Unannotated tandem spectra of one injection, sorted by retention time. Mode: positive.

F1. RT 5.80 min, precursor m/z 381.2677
150.888[27];
164.928[31];
171.062[100];
172.063[27];
173.078[26];
192.889[28];
197.091[30];
199.052[27];
235.058[28];
252.109[32];
272.888[28];
281.206[52];
296.169[30];
299.063[30];
308.894[30];
320.870[27];
379.207[31];
381.262[92]

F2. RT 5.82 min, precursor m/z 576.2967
185.042[9];
216.924[10];
241.133[9];
273.721[10];
275.125[9];
279.091[10];
283.019[100];
283.049[12];
284.024[9];
306.175[9];
328.180[9];
334.277[9];
420.835[10];
430.778[10];
468.858[9];
515.987[10];
519.801[10];
560.349[10]

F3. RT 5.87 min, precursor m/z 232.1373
61.886[17];
95.055[16];
147.062[16];
154.081[23];
160.006[25];
160.077[22];
160.919[18];
161.080[18];
175.093[35];
176.070[20];
176.113[22];
183.052[27];
185.126[20];
188.073[100];
189.073[37];
203.092[40];
204.097[30];
232.138[21]

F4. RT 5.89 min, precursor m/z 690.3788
161.130[61];
239.180[28];
248.099[29];
275.115[28];
291.230[34];
329.093[30];
350.662[32];
352.249[35];
356.147[100];
356.650[50];
357.153[30];
448.973[28];
455.100[49];
523.970[28];
530.262[39];
541.805[28];
611.287[33];
611.781[34]

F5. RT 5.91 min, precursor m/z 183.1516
97.989[35];
98.958[38];
101.945[31];
106.961[29];
116.971[14];
120.952[100];
131.075[36];
133.978[42];
138.951[34];
138.968[32];
140.960[38];
141.038[37];
151.978[37];
154.974[24];
169.069[33];
173.880[37];
174.973[24]

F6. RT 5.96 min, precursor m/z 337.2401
96.997[18];
97.066[28];
105.072[23];
127.038[80];
135.040[20];
145.097[18];
151.069[20];
154.031[19];
177.081[18];
212.929[21];
224.088[19];
229.085[20];
243.876[19];
252.862[23];
258.889[20];
309.167[26];
324.678[23];
337.236[100]

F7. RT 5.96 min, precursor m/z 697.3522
121.105[56];
173.036[44];
308.181[39];
313.194[43];
337.198[47];
357.154[45];
375.962[42];
394.236[40];
409.227[40];
420.153[49];
526.456[57];
535.305[66];
542.709[40];
546.792[57];
613.308[44];
628.010[50];
669.302[40];
695.329[100]

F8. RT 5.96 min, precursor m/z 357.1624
105.076[24];
131.000[25];
147.030[24];
157.104[25];
161.079[32];
169.095[26];
195.104[44];
196.072[26];
201.011[39];
204.050[27];
219.048[28];
267.122[28];
276.130[100];
277.132[25];
290.934[24];
293.054[48];
311.065[40];
315.165[56]

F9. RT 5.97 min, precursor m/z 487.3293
161.986[14];
195.076[16];
197.085[13];
246.144[13];
261.128[16];
263.091[12];
276.123[13];
290.215[15];
293.213[26];
301.167[11];
312.296[14];
349.842[14];
370.088[14];
428.208[12];
431.468[17];
445.277[16];
484.264[15];
487.325[100]

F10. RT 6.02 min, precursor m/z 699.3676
121.101[60];
218.007[49];
235.092[47];
266.189[47];
267.217[57];
292.155[51];
307.148[54];
321.041[57];
379.172[56];
454.188[58];
496.166[65];
536.767[58];
538.309[69];
542.834[49];
602.737[49];
647.041[71];
690.852[49];
697.352[100]

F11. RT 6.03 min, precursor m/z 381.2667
119.085[9];
125.097[9];
127.046[8];
139.069[9];
159.122[9];
170.056[9];
171.064[100];
172.065[11];
173.082[20];
188.111[8];
217.860[8];
256.884[8];
267.077[10];
286.942[8];
293.142[8];
297.098[9];
317.133[10];
339.057[8]

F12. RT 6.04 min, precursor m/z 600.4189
157.084[23];
185.069[24];
209.047[22];
252.153[22];
301.208[29];
333.694[29];
336.653[28];
350.278[22];
381.209[28];
469.142[23];
491.275[26];
529.158[23];
549.873[29];
582.399[100];
583.410[59];
597.394[25];
597.885[23];
598.382[23]

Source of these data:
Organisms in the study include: Acropora, Porites
Mass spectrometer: maXis
Extract: 70% methanol
Method: maXis qTOF positive mode
Setting: Starbuck island
Material: coral or algae tissue disc
Transect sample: B
Title: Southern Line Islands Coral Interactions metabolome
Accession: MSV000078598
